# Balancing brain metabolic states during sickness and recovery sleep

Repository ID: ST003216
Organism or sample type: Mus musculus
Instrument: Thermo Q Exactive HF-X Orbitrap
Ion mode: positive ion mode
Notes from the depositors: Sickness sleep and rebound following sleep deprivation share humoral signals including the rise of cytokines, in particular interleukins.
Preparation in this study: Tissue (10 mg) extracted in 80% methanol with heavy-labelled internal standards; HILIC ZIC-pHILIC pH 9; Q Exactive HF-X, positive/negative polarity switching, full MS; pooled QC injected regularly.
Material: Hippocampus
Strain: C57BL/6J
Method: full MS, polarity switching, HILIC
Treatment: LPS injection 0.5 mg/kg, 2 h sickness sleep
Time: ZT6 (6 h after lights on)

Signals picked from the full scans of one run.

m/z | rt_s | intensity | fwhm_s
124.0870 | 6 | 7.9e6 | 8
114.0913 | 10 | 9.4e6 | 10
128.1070 | 12 | 7.8e6 | 16
124.0870 | 14 | 8.6e6 | 7
114.0914 | 24 | 8.9e6 | 7
114.0913 | 28 | 9.1e6 | 22
124.0869 | 28 | 8.9e6 | 16
128.1070 | 32 | 7.8e6 | 7
128.1069 | 36 | 8.0e6 | 9
104.0705 | 36 | 7.1e6 | 18
104.0705 | 42 | 7.0e6 | 15
128.1069 | 50 | 8.4e6 | 15
114.0913 | 57 | 9.3e6 | 9
124.0869 | 58 | 1.0e7 | 23
124.0869 | 71 | 8.5e6 | 37
385.2735 | 73 | 6.2e6 | 7
836.5431 | 77 | 1.3e7 | 8
272.2218 | 79 | 1.2e7 | 7
768.5531 | 81 | 1.1e7 | 7
748.5268 | 81 | 1.1e7 | 6
792.5530 | 81 | 1.0e7 | 8
764.5217 | 81 | 8.9e6 | 7
776.5584 | 81 | 6.1e6 | 7
714.4681 | 83 | 4.8e8 | 7
473.1914 | 83 | 7.0e7 | 7
730.4628 | 83 | 2.9e7 | 7
307.1285 | 83 | 2.4e7 | 7
529.2541 | 83 | 1.5e7 | 7
79.3838 | 83 | 1.4e7 | 7
585.3165 | 83 | 9.1e6 | 7
79.3845 | 83 | 8.8e6 | 7
79.4952 | 83 | 6.3e6 | 6
107.0491 | 83 | 5.6e6 | 6
119.0851 | 83 | 5.5e6 | 4
391.2838 | 84 | 1.0e7 | 10
149.0233 | 85 | 2.4e7 | 20
451.3178 | 85 | 2.2e7 | 18
267.2679 | 85 | 6.9e6 | 21
119.0854 | 87 | 7.4e7 | 4
399.2502 | 87 | 1.3e7 | 11
806.5685 | 88 | 3.0e7 | 14
810.6002 | 88 | 1.9e7 | 14
788.6159 | 88 | 1.5e7 | 17
808.5850 | 88 | 1.3e7 | 16
786.6001 | 88 | 1.2e7 | 16
325.1391 | 88 | 7.4e6 | 17
782.5686 | 89 | 4.9e7 | 16
341.3047 | 89 | 4.2e7 | 21
359.3152 | 89 | 3.3e7 | 21
454.2907 | 89 | 1.0e7 | 20
355.2839 | 89 | 6.1e6 | 17
760.5843 | 90 | 1.3e8 | 17
119.0855 | 90 | 1.0e8 | 12
734.5690 | 90 | 1.9e7 | 17
91.0542 | 90 | 1.2e7 | 17
758.5687 | 90 | 9.4e6 | 16
284.2548 | 90 | 8.6e6 | 17
313.1431 | 90 | 6.5e6 | 20
377.3450 | 90 | 6.3e6 | 22
432.2377 | 91 | 2.5e8 | 16
567.5819 | 91 | 1.4e8 | 17
298.2738 | 91 | 4.0e7 | 12
281.1383 | 91 | 3.0e7 | 13
732.5531 | 91 | 1.3e7 | 17
301.3211 | 91 | 6.4e6 | 19
284.2945 | 92 | 1.6e9 | 20
415.2111 | 92 | 5.2e8 | 14
325.3210 | 92 | 3.5e7 | 22
135.0804 | 92 | 2.6e7 | 16
71.0723 | 92 | 1.6e7 | 17
71.0729 | 92 | 1.2e7 | 21
107.0855 | 92 | 1.0e7 | 17
256.2633 | 93 | 1.5e8 | 16
282.2792 | 93 | 3.4e7 | 17
539.5506 | 93 | 2.3e7 | 14
376.3417 | 94 | 3.2e7 | 23
192.1149 | 96 | 6.4e6 | 12
228.1958 | 97 | 1.0e7 | 12
729.5897 | 97 | 6.6e6 | 18
284.2584 | 97 | 5.6e6 | 14
526.2924 | 98 | 8.0e6 | 12
284.3060 | 98 | 7.4e6 | 9
731.6059 | 98 | 7.3e6 | 20
174.1488 | 100 | 1.8e7 | 3
302.1959 | 103 | 5.1e7 | 7
426.3573 | 103 | 8.5e6 | 11
174.1488 | 104 | 5.2e7 | 7
524.3707 | 104 | 3.4e7 | 9
400.3417 | 104 | 1.0e7 | 9
544.3392 | 104 | 6.1e6 | 8
522.3550 | 106 | 4.4e7 | 8
420.2587 | 106 | 1.3e7 | 7
496.3393 | 107 | 1.5e8 | 7
216.1957 | 108 | 4.5e7 | 4
372.3105 | 108 | 9.1e6 | 6
192.1594 | 109 | 4.6e8 | 4
174.1488 | 109 | 5.0e7 | 3
128.1069 | 109 | 2.3e7 | 4
124.0869 | 109 | 2.0e7 | 6
247.1663 | 109 | 1.1e7 | 3
239.1388 | 109 | 8.2e6 | 6
195.1226 | 109 | 7.7e6 | 6
104.0705 | 110 | 2.6e7 | 4
125.0709 | 110 | 2.6e7 | 4
114.0913 | 110 | 1.2e7 | 45
246.2062 | 110 | 8.8e6 | 8
132.1019 | 110 | 5.6e6 | 4
181.0259 | 111 | 3.8e7 | 41
198.0525 | 111 | 1.5e7 | 26
171.1127 | 112 | 2.9e7 | 9
190.1073 | 112 | 2.7e7 | 6
194.0845 | 112 | 2.0e7 | 16
118.0862 | 112 | 1.3e7 | 17
212.0950 | 113 | 1.8e8 | 16
104.0705 | 115 | 3.0e7 | 13
114.0913 | 118 | 9.4e6 | 28
123.0552 | 127 | 1.9e7 | 15
192.1594 | 131 | 2.5e7 | 20
104.0705 | 136 | 7.8e6 | 17
123.0552 | 138 | 4.9e7 | 11
198.0525 | 140 | 1.6e7 | 21
123.0552 | 141 | 4.5e7 | 11
128.1069 | 152 | 1.1e7 | 11
124.0869 | 157 | 1.5e7 | 10
192.1593 | 157 | 1.4e7 | 6
124.0868 | 164 | 4.2e7 | 7
98.0712 | 164 | 7.8e6 | 11
110.0712 | 164 | 6.2e6 | 15
203.1833 | 169 | 2.1e7 | 11
246.2061 | 169 | 1.7e7 | 18
192.1594 | 169 | 6.5e6 | 9
123.0552 | 171 | 5.9e7 | 7
128.1069 | 171 | 2.0e7 | 25
83.0603 | 171 | 1.8e7 | 11
98.0712 | 171 | 1.3e7 | 8
114.0913 | 171 | 1.1e7 | 41
112.0868 | 171 | 9.5e6 | 18
126.1025 | 171 | 7.0e6 | 8
74.0599 | 171 | 6.4e6 | 12
102.0913 | 173 | 6.5e6 | 13
239.1387 | 174 | 1.4e7 | 8
99.0552 | 174 | 7.7e6 | 11
202.1800 | 175 | 1.1e9 | 3
124.0869 | 175 | 8.5e7 | 6
83.0603 | 175 | 2.1e7 | 4
248.2217 | 175 | 1.6e7 | 7
524.3705 | 175 | 8.2e6 | 7
123.0552 | 176 | 4.3e8 | 7
203.1832 | 176 | 4.0e8 | 4
496.3391 | 176 | 7.6e7 | 4
522.3548 | 176 | 1.0e7 | 6
84.0807 | 176 | 7.6e6 | 6
266.1512 | 177 | 5.5e7 | 4
202.1855 | 177 | 1.8e7 | 6
202.2025 | 177 | 1.4e7 | 6
247.1662 | 177 | 1.3e7 | 4
323.1695 | 177 | 7.4e6 | 4
202.1584 | 177 | 6.0e6 | 6
153.0657 | 178 | 7.4e6 | 4
134.0269 | 178 | 5.7e6 | 6
104.0705 | 184 | 9.4e6 | 24
212.0950 | 187 | 5.2e7 | 19
220.1178 | 189 | 3.8e7 | 17
114.0913 | 193 | 9.3e6 | 18
98.0713 | 193 | 6.3e6 | 3
124.0869 | 199 | 1.1e7 | 17
98.0713 | 199 | 9.9e6 | 4
284.2944 | 200 | 3.0e7 | 12
124.0869 | 204 | 8.5e6 | 9
124.0870 | 210 | 8.0e6 | 8
104.0705 | 222 | 7.8e6 | 8
124.0869 | 228 | 1.1e7 | 5
268.1037 | 229 | 5.5e7 | 6
114.0913 | 229 | 8.7e6 | 10
104.0705 | 229 | 7.7e6 | 8
232.1542 | 230 | 5.8e6 | 17
136.0617 | 235 | 3.1e7 | 6
124.0869 | 239 | 1.1e7 | 26
269.1013 | 243 | 6.3e6 | 16
268.1036 | 244 | 4.3e8 | 17
136.0617 | 245 | 8.3e7 | 18
114.0661 | 250 | 1.6e7 | 6
124.0869 | 253 | 1.0e7 | 9
128.1069 | 254 | 1.0e7 | 30
114.0912 | 254 | 9.1e6 | 35
114.0661 | 261 | 4.5e7 | 5
137.0808 | 261 | 1.8e7 | 6
114.0662 | 263 | 4.3e7 | 5
104.0705 | 263 | 7.9e6 | 16
101.0597 | 264 | 8.1e6 | 6
119.0702 | 265 | 1.6e7 | 5
114.0913 | 265 | 8.7e6 | 6
83.0491 | 265 | 7.9e6 | 5
124.0869 | 268 | 1.1e7 | 9
119.0703 | 270 | 2.5e7 | 5
98.0713 | 270 | 1.5e7 | 3
140.0818 | 270 | 8.5e6 | 5
101.0709 | 270 | 8.5e6 | 5
71.0491 | 270 | 8.0e6 | 8
112.0869 | 270 | 7.1e6 | 3
137.0808 | 271 | 1.6e8 | 8
154.1073 | 271 | 4.3e7 | 8
101.0597 | 271 | 2.8e7 | 6
83.0491 | 272 | 1.5e7 | 7
128.1069 | 272 | 9.0e6 | 11
101.0596 | 274 | 3.5e7 | 4
281.1398 | 274 | 2.1e7 | 10
83.0490 | 275 | 2.0e7 | 3
104.0705 | 276 | 1.1e7 | 22
298.1664 | 276 | 6.3e6 | 18
154.1073 | 279 | 7.0e7 | 11
101.0597 | 279 | 3.9e7 | 6
71.0491 | 279 | 1.4e7 | 15
137.0808 | 280 | 2.4e8 | 11
119.0702 | 280 | 4.2e7 | 12
83.0491 | 280 | 2.2e7 | 11
280.1435 | 280 | 5.8e6 | 18
101.0597 | 281 | 3.8e7 | 4
119.0703 | 284 | 3.1e7 | 7
83.0491 | 286 | 1.3e7 | 5
128.1070 | 286 | 8.2e6 | 15
197.1132 | 290 | 6.0e6 | 8
124.0869 | 291 | 9.4e6 | 11
121.0719 | 292 | 3.1e7 | 5
137.0458 | 297 | 1.6e7 | 6
176.1134 | 299 | 1.2e7 | 7
121.0719 | 300 | 6.8e7 | 9
121.0719 | 301 | 6.5e7 | 10
129.1045 | 302 | 1.0e7 | 6
120.0808 | 302 | 8.5e6 | 6
128.1069 | 306 | 9.0e6 | 41
137.0458 | 307 | 4.6e7 | 5
129.1046 | 307 | 2.3e7 | 5
120.0808 | 309 | 1.9e7 | 7
114.0913 | 309 | 8.4e6 | 19
104.0705 | 310 | 6.6e6 | 8
120.0807 | 311 | 2.1e7 | 11
176.1134 | 312 | 9.5e7 | 16
137.0457 | 312 | 4.9e7 | 8
166.0862 | 312 | 4.8e7 | 17
175.1101 | 312 | 7.3e6 | 16
129.1045 | 314 | 3.8e7 | 12
124.0869 | 314 | 1.1e7 | 115
114.0913 | 320 | 8.8e6 | 68
137.0808 | 324 | 8.2e6 | 39
104.0705 | 326 | 1.1e7 | 10
189.0869 | 336 | 6.6e6 | 28
118.0861 | 342 | 1.0e7 | 11
104.0706 | 344 | 1.2e7 | 6
132.1019 | 345 | 7.7e6 | 9
118.0862 | 348 | 2.5e7 | 9
104.0705 | 348 | 1.4e7 | 6
128.1069 | 348 | 6.9e6 | 9
132.1019 | 349 | 1.5e7 | 3
139.1190 | 349 | 1.5e7 | 6
171.1127 | 349 | 6.7e6 | 47
137.0808 | 349 | 6.0e6 | 12
132.1017 | 354 | 5.2e7 | 8
118.0861 | 354 | 5.1e7 | 8
128.1068 | 354 | 7.2e6 | 5
212.0949 | 356 | 1.0e8 | 45
92.1101 | 356 | 7.7e6 | 7
139.1189 | 359 | 6.5e7 | 9
171.1126 | 359 | 8.1e6 | 16
118.0861 | 360 | 5.8e7 | 9
132.1018 | 360 | 5.5e7 | 11
92.1101 | 360 | 9.6e6 | 10
86.0963 | 360 | 7.4e6 | 15
204.1229 | 362 | 1.9e8 | 17
139.1190 | 363 | 6.9e7 | 14
104.0705 | 365 | 1.5e7 | 16
137.0458 | 369 | 2.0e7 | 5
205.1263 | 370 | 8.2e6 | 8
201.0522 | 371 | 6.1e6 | 12
104.0705 | 373 | 1.5e7 | 6
128.1069 | 375 | 6.5e6 | 84
139.1190 | 376 | 6.2e7 | 8
137.0458 | 378 | 1.2e8 | 9
139.1190 | 379 | 7.4e7 | 9
269.0877 | 379 | 3.1e7 | 14
132.1019 | 379 | 2.9e7 | 11
171.1127 | 379 | 8.2e6 | 15
214.0906 | 379 | 5.9e6 | 55
86.0964 | 379 | 5.8e6 | 12
201.0521 | 379 | 5.7e6 | 9
194.0845 | 380 | 9.7e6 | 59
137.0458 | 382 | 1.1e8 | 7
92.1102 | 382 | 1.6e7 | 11
156.0720 | 383 | 2.2e7 | 5
104.0705 | 388 | 1.8e7 | 11
114.0913 | 388 | 8.6e6 | 12
156.0720 | 391 | 1.3e8 | 9
150.0583 | 391 | 3.5e7 | 10
138.0486 | 391 | 1.9e7 | 9
118.0862 | 391 | 7.9e6 | 12
138.0548 | 392 | 7.9e6 | 12
104.0705 | 401 | 2.0e7 | 10
114.0913 | 401 | 8.0e6 | 7
171.1127 | 404 | 8.9e6 | 25
205.0970 | 409 | 2.0e7 | 10
188.0705 | 409 | 1.8e7 | 10
112.0504 | 409 | 1.5e7 | 5
112.0504 | 412 | 1.9e7 | 10
244.0926 | 412 | 1.4e7 | 10
118.0861 | 415 | 9.0e6 | 25
104.0705 | 422 | 2.2e7 | 9
171.1127 | 422 | 8.9e6 | 19
118.0862 | 423 | 4.2e7 | 3
212.0949 | 425 | 1.6e8 | 69
124.1000 | 425 | 5.6e7 | 6
77.0911 | 425 | 7.6e6 | 6
194.0845 | 426 | 1.2e7 | 62
130.0862 | 426 | 7.2e6 | 5
118.0861 | 427 | 5.9e7 | 10
114.0913 | 427 | 8.3e6 | 9
214.0906 | 427 | 7.2e6 | 53
72.0807 | 427 | 7.2e6 | 9
124.0999 | 428 | 6.3e7 | 10
114.0913 | 429 | 8.4e6 | 9
130.0862 | 430 | 9.6e6 | 7
116.0705 | 432 | 1.2e7 | 3
122.0842 | 434 | 3.4e7 | 3
104.0705 | 434 | 2.7e7 | 5
116.0705 | 436 | 6.6e7 | 5
104.0705 | 436 | 2.0e7 | 14
122.0842 | 437 | 1.4e8 | 5
171.1127 | 437 | 7.7e6 | 10
122.0842 | 439 | 2.3e8 | 6
116.0705 | 439 | 2.3e8 | 9
122.0843 | 443 | 2.7e8 | 6
117.0738 | 443 | 1.3e7 | 7
118.0861 | 443 | 8.4e6 | 5
121.0811 | 443 | 7.4e6 | 8
70.0651 | 443 | 6.3e6 | 10
114.0913 | 444 | 8.8e6 | 10
170.0923 | 447 | 6.1e6 | 10
114.0913 | 449 | 8.8e6 | 15
171.1127 | 449 | 7.7e6 | 7
162.1123 | 451 | 3.1e7 | 5
104.0705 | 451 | 2.5e7 | 10
162.1123 | 456 | 2.1e8 | 5
104.0705 | 456 | 2.8e7 | 19
152.0566 | 456 | 7.6e6 | 10
171.1127 | 456 | 7.4e6 | 15
284.0985 | 456 | 7.0e6 | 10
192.1082 | 457 | 1.2e7 | 3
161.0921 | 460 | 5.8e6 | 5
194.0844 | 461 | 8.7e6 | 15
162.1123 | 462 | 3.9e8 | 8
163.1156 | 462 | 3.1e7 | 11
130.0675 | 463 | 6.2e6 | 6
192.1082 | 464 | 8.6e7 | 8
184.0878 | 464 | 4.8e7 | 11
182.0811 | 464 | 3.8e7 | 9
161.0921 | 464 | 1.8e7 | 9
145.0995 | 464 | 1.6e7 | 10
174.0847 | 464 | 1.2e7 | 8
138.0823 | 464 | 8.5e6 | 8
167.0612 | 464 | 7.3e6 | 10
165.0545 | 464 | 5.7e6 | 10
212.0949 | 465 | 1.7e8 | 86
160.1332 | 466 | 2.4e7 | 9
146.1175 | 468 | 3.1e7 | 10
114.0913 | 470 | 9.4e6 | 16
171.1127 | 470 | 7.6e6 | 7
104.0705 | 475 | 2.7e7 | 8
118.0862 | 479 | 8.5e6 | 29
104.0705 | 480 | 2.9e7 | 21
122.0811 | 480 | 9.8e6 | 9
114.0913 | 480 | 9.1e6 | 20
175.1077 | 481 | 1.7e7 | 9
122.0811 | 484 | 1.4e7 | 11
310.1128 | 486 | 1.9e7 | 11
274.0918 | 486 | 1.3e7 | 11
332.0947 | 486 | 7.2e6 | 11
292.1023 | 486 | 6.6e6 | 11
118.0862 | 489 | 6.7e6 | 6
120.0654 | 495 | 7.4e6 | 3
104.0706 | 497 | 3.0e7 | 8
258.1099 | 499 | 5.5e6 | 6
177.0393 | 500 | 7.4e6 | 8
194.0845 | 501 | 7.7e6 | 7
120.0655 | 503 | 1.2e8 | 9
102.0549 | 503 | 1.3e7 | 10
74.0600 | 503 | 5.7e6 | 8
120.0654 | 504 | 1.2e8 | 8
126.0218 | 504 | 5.5e7 | 6
107.0654 | 504 | 5.7e6 | 9
214.0907 | 505 | 7.6e6 | 15
194.0845 | 506 | 7.0e6 | 13
114.0913 | 507 | 9.5e6 | 21
118.0862 | 507 | 7.0e6 | 34
149.0233 | 508 | 7.6e6 | 138
126.0219 | 509 | 5.1e8 | 6
143.0485 | 511 | 2.7e7 | 11
127.0251 | 511 | 1.2e7 | 12
126.0335 | 511 | 5.9e6 | 11
501.0652 | 511 | 5.7e6 | 15
251.0364 | 513 | 5.9e7 | 10
167.0484 | 513 | 8.3e6 | 11
